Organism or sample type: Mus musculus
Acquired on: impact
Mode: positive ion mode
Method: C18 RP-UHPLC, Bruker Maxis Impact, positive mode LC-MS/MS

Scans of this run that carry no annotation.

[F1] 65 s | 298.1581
# Product m/z  Abund
84.0815  107
120.0806  348
121.0842  43
129.1017  88
136.0609  1000
137.0641  47
155.1190  48

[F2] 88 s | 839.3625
# Product m/z  Abund
199.0703  204
217.0815  399
244.0941  252
259.0913  195
328.1129  230
346.1237  443
355.1309  156
363.1514  177
373.1367  366
391.1445  332
415.1453  252
433.1548  272
449.2212  188
484.1703  242
502.1787  402
520.1901  686
521.1870  220
555.2390  182
571.1979  264
589.2111  821
607.2206  628
684.2804  198
692.3110  257
702.2935  738
703.2970  315
720.3054  510
721.3085  161
839.3614  1000

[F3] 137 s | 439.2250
# Product m/z  Abund
70.0671  168
72.0816  169
110.0711  935
141.1033  84
143.1166  507
156.0791  79
162.1007  104
171.1116  80
190.0985  105
199.1070  363
200.1099  71
215.1388  1000
221.1035  347
227.1021  503
231.0969  76
235.1181  130
239.1127  146
249.0969  135
267.1082  360
334.1891  111
352.1999  153
354.1723  471
354.6739  118
356.1425  216
357.1482  80
378.1418  270
396.1532  426
424.1461  212

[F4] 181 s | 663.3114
# Product m/z  Abund
136.0768  69
145.0602  149
155.0829  130
175.1172  288
183.0781  74
185.0926  90
202.0809  227
205.1002  78
233.0948  73
242.1096  71
268.1652  73
275.1328  74
285.1198  123
303.1320  79
341.1450  90
361.1850  93
368.1548  198
386.1667  240
404.1771  86
459.2203  70
499.1992  103
531.2990  112
611.3242  106
622.0310  119
628.3408  1000
629.3412  248
630.3395  72
645.8000  71

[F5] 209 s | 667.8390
# Product m/z  Abund
70.0667  107
86.0961  170
110.0729  87
127.0855  150
132.1011  306
155.0806  669
186.0862  231
195.0874  91
198.1231  143
203.1381  237
226.1189  547
251.1503  125
257.1232  105
260.1602  84
266.1234  102
357.2126  1000
358.2150  177
475.7386  94
481.2060  126
494.2445  177
522.2408  246
523.2421  84
538.2242  160
566.7704  139
567.2760  113
609.2624  112
622.0294  134
635.3251  147

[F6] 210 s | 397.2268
# Product m/z  Abund
84.0816  128
86.0974  165
120.0797  315
129.1013  1000
130.1048  63
131.0798  149
143.1187  43
159.0718  54
173.1283  358
174.1299  41
184.1086  94
201.1237  96
209.0914  169
226.1188  274
227.1026  61
227.1208  68
229.1203  45
244.1295  260
279.1726  46
294.1799  49
373.1853  58
391.2021  49

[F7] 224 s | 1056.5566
# Product m/z  Abund
186.1229  47
214.1181  45
284.1238  329
285.1261  47
369.2130  114
397.2084  432
398.2122  85
468.2831  46
496.2762  269
497.2370  84
497.2783  59
610.3188  195
611.3234  59
625.3191  192
626.3211  67
709.3884  200
710.3893  59
712.3519  75
838.4293  125
839.4343  65
843.4459  1000
844.4464  425
845.4513  100
925.4595  84
1056.5568  923

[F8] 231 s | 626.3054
# Product m/z  Abund
186.1234  148
284.1230  93
397.2073  70
541.0092  91
559.0197  47
622.0266  54
623.0316  1000
624.0323  274

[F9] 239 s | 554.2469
# Product m/z  Abund
120.0792  10
173.1304  12
500.2168  26
518.2281  86
519.2312  25
520.2206  11
536.2349  238
537.2396  73
538.2380  22
554.2457  1000

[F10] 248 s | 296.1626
# Product m/z  Abund
96.0798  142
110.0606  350
124.0753  1000
125.0841  343
126.0880  98
136.0774  156
164.0714  329
165.0691  55
180.0995  94
181.9783  59
197.1080  80
211.1240  331
212.1292  149
224.1317  94
225.1400  171
239.1540  113
265.1331  92
269.1301  130
270.1363  109
271.1454  152
283.1437  235
284.1489  75
285.1602  464
286.1590  162

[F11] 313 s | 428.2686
# Product m/z  Abund
145.0995  41
147.1155  59
159.1152  47
161.1320  40
199.1480  49
213.1639  65
245.1523  64
254.2028  42
337.2522  40
355.2629  1000
356.2660  243
373.2747  65
393.2118  46
411.2211  156

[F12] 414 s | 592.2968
# Product m/z  Abund
180.1021  44
301.1534  151
302.1580  41
442.2298  1000
443.2342  230
444.2296  69
460.2408  322
461.2415  87
592.2996  410

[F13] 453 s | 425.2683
# Product m/z  Abund
95.0854  241
109.0990  187
149.0950  229
177.0862  256
281.1362  425
337.2046  1000
355.2131  236
365.1929  604
366.1956  265

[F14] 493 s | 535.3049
# Product m/z  Abund
119.0850  55
535.3023  1000

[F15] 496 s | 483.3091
# Product m/z  Abund
187.0353  1000

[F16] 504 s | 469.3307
# Product m/z  Abund
172.0476  146
187.0369  303
188.0406  36
190.0619  33
213.0858  29
319.2617  320
320.2616  96
341.3062  31
466.5350  50
467.3147  81
469.3275  1000

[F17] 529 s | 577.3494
# Product m/z  Abund
389.3412  33
577.3510  1000
